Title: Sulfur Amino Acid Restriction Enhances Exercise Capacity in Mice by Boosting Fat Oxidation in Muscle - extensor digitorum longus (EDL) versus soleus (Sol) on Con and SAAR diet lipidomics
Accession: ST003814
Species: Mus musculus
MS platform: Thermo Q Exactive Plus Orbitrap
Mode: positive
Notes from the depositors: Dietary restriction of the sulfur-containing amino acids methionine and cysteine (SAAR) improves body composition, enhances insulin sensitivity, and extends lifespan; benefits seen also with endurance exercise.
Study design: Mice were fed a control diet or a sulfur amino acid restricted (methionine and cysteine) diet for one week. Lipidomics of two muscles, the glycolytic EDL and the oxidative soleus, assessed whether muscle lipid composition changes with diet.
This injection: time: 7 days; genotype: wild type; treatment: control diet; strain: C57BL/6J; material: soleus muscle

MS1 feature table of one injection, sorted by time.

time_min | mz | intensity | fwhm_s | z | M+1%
16.20 | 451.450 | 3.2e5 | 17 | - | -
16.20 | 711.380 | 3.2e5 | 10 | - | -
16.20 | 382.346 | 3.0e5 | 6 | - | -
16.22 | 890.662 | 3.5e5 | 13 | 1 | 73
16.25 | 806.603 | 2.5e6 | 18 | 1 | 52
16.25 | 770.748 | 2.3e6 | 13 | 1 | 56
16.25 | 624.556 | 1.2e6 | 14 | 1 | 41
16.25 | 520.472 | 1.1e6 | 10 | 1 | 38
16.25 | 698.254 | 6.7e5 | 8 | 1 | 57
16.25 | 714.686 | 5.3e5 | 14 | 1 | 47
16.25 | 800.616 | 5.3e5 | 14 | - | -
16.25 | 727.682 | 4.5e5 | 8 | - | -
16.25 | 828.587 | 3.4e5 | 13 | 1 | 52
16.25 | 553.498 | 3.1e5 | 14 | - | -
16.25 | 844.668 | 3.1e5 | 21 | - | -
16.27 | 594.581 | 2.2e6 | 10 | 1 | 42
16.27 | 742.718 | 1.2e6 | 14 | 1 | 54
16.27 | 569.514 | 1.1e6 | 10 | 1 | 38
16.27 | 742.588 | 1.0e6 | 8 | 1 | 48
16.27 | 576.571 | 8.4e5 | 10 | 1 | 42
16.27 | 788.639 | 8.4e5 | 13 | 1 | 50
16.27 | 768.733 | 7.7e5 | 13 | 1 | 56
16.27 | 786.682 | 7.3e5 | 10 | 1 | 56
16.27 | 614.571 | 4.7e5 | 7 | - | -
16.27 | 597.428 | 4.3e5 | 7 | - | -
16.29 | 591.495 | 2.5e6 | 11 | 1 | 35
16.29 | 600.519 | 1.2e6 | 11 | - | -
16.29 | 668.617 | 1.0e6 | 17 | - | -
16.29 | 691.484 | 4.4e5 | 10 | 1 | 52
16.29 | 638.535 | 3.1e5 | 10 | - | -
16.32 | 507.513 | 1.1e6 | 17 | 1 | 36
16.32 | 756.634 | 1.1e6 | 11 | 1 | 44
16.32 | 868.678 | 8.8e5 | 13 | 1 | 59
16.32 | 386.341 | 6.3e5 | 13 | 1 | 27
16.32 | 965.863 | 4.3e5 | 17 | 1 | 69
16.34 | 537.878 | 2.7e6 | 209 | - | -
16.34 | 593.467 | 2.0e6 | 8 | 1 | 46
16.34 | 776.652 | 1.3e6 | 10 | 1 | 51
16.34 | 524.540 | 6.5e5 | 17 | 1 | 31
16.34 | 535.883 | 6.3e5 | 159 | - | -
16.34 | 830.663 | 5.2e5 | 14 | 1 | 56
16.34 | 936.750 | 4.7e5 | 66 | - | -
16.34 | 508.414 | 4.2e5 | 8 | - | -
16.34 | 680.572 | 4.0e5 | 6 | - | -
16.34 | 814.535 | 3.0e5 | 32 | 1 | 52
16.36 | 486.394 | 2.0e6 | 8 | 1 | 33
16.36 | 738.624 | 1.1e6 | 11 | 1 | 47
16.36 | 804.703 | 8.6e5 | 10 | 1 | 25
16.36 | 820.662 | 7.6e5 | 7 | 1 | 49
16.36 | 892.723 | 5.1e5 | 25 | 1 | 54
16.36 | 491.409 | 4.6e5 | 13 | - | -
16.36 | 831.710 | 3.3e5 | 8 | - | -
16.36 | 698.593 | 3.2e5 | 15 | - | -
16.39 | 595.529 | 2.9e6 | 10 | 1 | 35
16.39 | 798.681 | 2.2e6 | 8 | 1 | 50
16.39 | 694.633 | 1.5e6 | 10 | 1 | 47
16.39 | 640.587 | 1.4e6 | 7 | 1 | 33
16.39 | 340.292 | 1.2e6 | 18 | - | -
16.39 | 633.485 | 4.3e5 | 7 | - | -
16.39 | 547.472 | 4.1e5 | 13 | - | -
16.39 | 848.615 | 4.1e5 | 10 | 1 | 59
16.39 | 682.635 | 4.0e5 | 13 | 1 | 50
16.39 | 555.889 | 3.7e5 | 191 | - | -
16.39 | 780.669 | 3.5e5 | 20 | 1 | 51
16.41 | 832.239 | 2.5e6 | 8 | 1 | 73
16.41 | 676.550 | 2.3e6 | 11 | 1 | 48
16.41 | 735.436 | 5.5e5 | 13 | - | -
16.41 | 777.466 | 4.8e5 | 10 | 1 | 56
16.41 | 490.388 | 4.5e5 | 126 | - | -
16.41 | 650.571 | 3.9e5 | 11 | 1 | 37
16.41 | 824.615 | 3.2e5 | 8 | - | -
16.41 | 822.681 | 3.2e5 | 25 | - | -
16.43 | 802.668 | 1.2e6 | 13 | 1 | 60
16.43 | 620.596 | 1.1e6 | 17 | 1 | 52
16.43 | 732.589 | 8.5e5 | 10 | 1 | 46
16.43 | 702.647 | 5.3e5 | 8 | 1 | 64
16.43 | 631.490 | 3.2e5 | 8 | - | -
16.46 | 602.586 | 3.7e5 | 14 | - | -
16.46 | 664.550 | 3.6e5 | 15 | 1 | 45
16.46 | 696.613 | 3.3e5 | 13 | - | -
16.48 | 564.498 | 9.9e5 | 11 | 1 | 37
16.48 | 743.677 | 6.5e5 | 48 | - | -
16.48 | 538.555 | 6.4e5 | 27 | 1 | 39
16.48 | 782.649 | 4.7e5 | 13 | 1 | 41
16.48 | 596.597 | 4.2e5 | 22 | - | -
16.50 | 627.451 | 1.0e6 | 10 | 1 | 36
16.50 | 642.545 | 9.7e5 | 10 | 1 | 47
16.50 | 521.529 | 9.5e5 | 24 | 1 | 38
16.50 | 658.596 | 8.7e5 | 103 | 1 | 26
16.50 | 985.880 | 8.4e5 | 212 | - | -
16.50 | 719.515 | 8.1e5 | 8 | - | -
16.50 | 264.268 | 4.7e5 | 20 | - | -
16.50 | 279.158 | 4.3e5 | 212 | - | -
16.50 | 648.629 | 3.5e5 | 8 | - | -
16.53 | 841.714 | 1.5e6 | 11 | 1 | 63
16.53 | 529.353 | 9.5e5 | 15 | 1 | 30
16.53 | 587.456 | 4.4e5 | 7 | - | -
16.53 | 668.594 | 4.2e5 | 8 | - | -
16.53 | 385.273 | 3.7e5 | 13 | - | -
16.53 | 776.637 | 3.1e5 | 13 | - | -
16.55 | 628.602 | 1.8e6 | 10 | 1 | 41
16.55 | 644.560 | 9.5e5 | 13 | 1 | 42
16.55 | 537.535 | 7.5e5 | 140 | - | -
16.55 | 792.627 | 3.2e5 | 8 | - | -
16.57 | 764.638 | 2.4e6 | 14 | 1 | 52
16.57 | 621.544 | 1.5e6 | 11 | 1 | 56
16.57 | 758.605 | 1.4e6 | 11 | 1 | 44
16.57 | 730.351 | 1.1e6 | 10 | 1 | 33
16.57 | 818.663 | 1.1e6 | 10 | 1 | 49
16.57 | 666.639 | 6.0e5 | 13 | 1 | 56
16.57 | 265.252 | 3.9e5 | 198 | - | -
16.60 | 531.407 | 2.7e6 | 218 | - | -
16.60 | 666.602 | 1.2e6 | 14 | - | -
16.60 | 694.718 | 1.2e6 | 10 | 1 | 51
16.60 | 720.649 | 1.2e6 | 13 | 1 | 49
16.60 | 691.526 | 1.2e6 | 8 | 1 | 55
16.60 | 807.474 | 8.2e5 | 13 | 1 | 47
16.60 | 708.649 | 6.2e5 | 11 | 1 | 58
16.60 | 808.665 | 5.3e5 | 13 | 1 | 52
16.60 | 760.622 | 5.1e5 | 10 | 1 | 54
16.60 | 600.556 | 4.8e5 | 14 | 1 | 47
16.60 | 537.915 | 3.8e5 | 197 | - | -
16.60 | 579.535 | 3.6e5 | 7 | - | -
16.60 | 877.731 | 3.0e5 | 25 | - | -
16.62 | 680.702 | 2.1e6 | 10 | 1 | 45
16.62 | 580.545 | 1.2e6 | 8 | 1 | 51
16.62 | 608.597 | 9.6e5 | 10 | 1 | 39
16.62 | 918.738 | 8.8e5 | 24 | 1 | 63
16.62 | 708.611 | 7.6e5 | 24 | 1 | 43
16.62 | 848.696 | 6.5e5 | 15 | 1 | 51
16.62 | 666.687 | 6.3e5 | 20 | 1 | 44
16.62 | 808.622 | 5.7e5 | 21 | 1 | 51
16.62 | 938.765 | 5.7e5 | 18 | 1 | 50
16.62 | 849.671 | 3.7e5 | 28 | - | -
16.62 | 856.678 | 3.7e5 | 11 | - | -
16.62 | 590.586 | 3.6e5 | 7 | - | -
16.62 | 668.561 | 3.5e5 | 8 | - | -
16.62 | 638.655 | 3.4e5 | 27 | - | -
16.64 | 667.526 | 2.7e6 | 10 | 1 | 46
16.64 | 702.566 | 2.6e6 | 10 | 1 | 51
16.64 | 341.304 | 2.3e6 | 10 | 1 | 22
16.64 | 722.628 | 1.6e6 | 11 | 1 | 55
16.64 | 947.910 | 1.5e6 | 13 | 1 | 67
16.64 | 645.545 | 1.4e6 | 8 | 1 | 44
16.64 | 734.628 | 1.3e6 | 18 | 1 | 51
16.64 | 680.582 | 8.6e5 | 11 | 1 | 49
16.64 | 744.649 | 8.4e5 | 10 | 1 | 60
16.64 | 657.506 | 8.2e5 | 10 | 1 | 47
16.64 | 690.603 | 6.7e5 | 8 | 1 | 46
16.64 | 337.273 | 6.0e5 | 13 | - | -
16.64 | 736.646 | 4.3e5 | 13 | 1 | 55
16.66 | 712.586 | 1.6e6 | 10 | 1 | 46
16.66 | 736.751 | 3.8e5 | 7 | - | -
16.66 | 670.577 | 3.5e5 | 10 | - | -
16.69 | 794.685 | 1.7e6 | 10 | 1 | 52
16.71 | 790.654 | 2.6e6 | 13 | 1 | 54
16.71 | 719.515 | 1.2e6 | 11 | 1 | 56
16.71 | 910.704 | 7.9e5 | 10 | 1 | 63
16.71 | 595.649 | 6.8e5 | 8 | 1 | 37
16.71 | 567.477 | 4.9e5 | 8 | 1 | 44
16.71 | 773.273 | 4.7e5 | 7 | 1 | 57
16.71 | 462.430 | 4.6e5 | 8 | - | -
16.71 | 595.941 | 4.5e5 | 169 | - | -
16.71 | 646.577 | 3.5e5 | 7 | - | -
16.73 | 597.936 | 2.1e6 | 204 | 1 | 20
16.73 | 806.620 | 1.7e6 | 11 | 1 | 48
16.73 | 896.688 | 1.4e6 | 8 | 1 | 54
16.73 | 809.584 | 1.3e6 | 10 | 1 | 47
16.73 | 626.571 | 1.2e6 | 13 | 1 | 37
16.73 | 831.709 | 1.1e6 | 8 | - | -
16.73 | 820.636 | 1.1e6 | 11 | 1 | 51
16.73 | 772.273 | 5.7e5 | 8 | - | -
16.73 | 819.721 | 5.7e5 | 10 | - | -
16.73 | 848.667 | 5.1e5 | 32 | - | -
16.73 | 776.784 | 4.8e5 | 13 | 1 | 52
16.73 | 964.780 | 4.6e5 | 25 | - | -
16.73 | 984.906 | 4.3e5 | 10 | 1 | 72
16.73 | 571.354 | 3.8e5 | 7 | - | -
16.73 | 508.517 | 3.4e5 | 10 | - | -
16.73 | 839.696 | 3.4e5 | 10 | - | -
16.73 | 826.610 | 3.2e5 | 7 | - | -
16.76 | 944.754 | 1.1e6 | 22 | 1 | 59
16.76 | 774.734 | 9.6e5 | 179 | - | -
16.76 | 616.602 | 5.5e5 | 15 | 1 | 45
16.76 | 538.881 | 5.0e5 | 170 | - | -
16.76 | 929.763 | 4.7e5 | 31 | - | -
16.76 | 676.696 | 3.3e5 | 7 | - | -
16.78 | 906.259 | 2.8e6 | 8 | 1 | 89
16.78 | 634.613 | 1.6e6 | 15 | 1 | 41
16.78 | 894.739 | 1.6e6 | 17 | 1 | 61
16.78 | 640.551 | 7.4e5 | 10 | 1 | 46
16.78 | 879.747 | 6.3e5 | 27 | - | -
16.78 | 670.337 | 5.5e5 | 165 | - | -
16.78 | 774.316 | 4.8e5 | 138 | - | -
16.78 | 523.508 | 3.6e5 | 24 | - | -
16.78 | 851.696 | 3.5e5 | 10 | - | -
16.80 | 706.597 | 7.8e5 | 11 | - | -
16.80 | 683.521 | 6.3e5 | 11 | 1 | 36
16.80 | 642.509 | 5.5e5 | 10 | 1 | 38
16.80 | 752.639 | 5.3e5 | 13 | 1 | 45
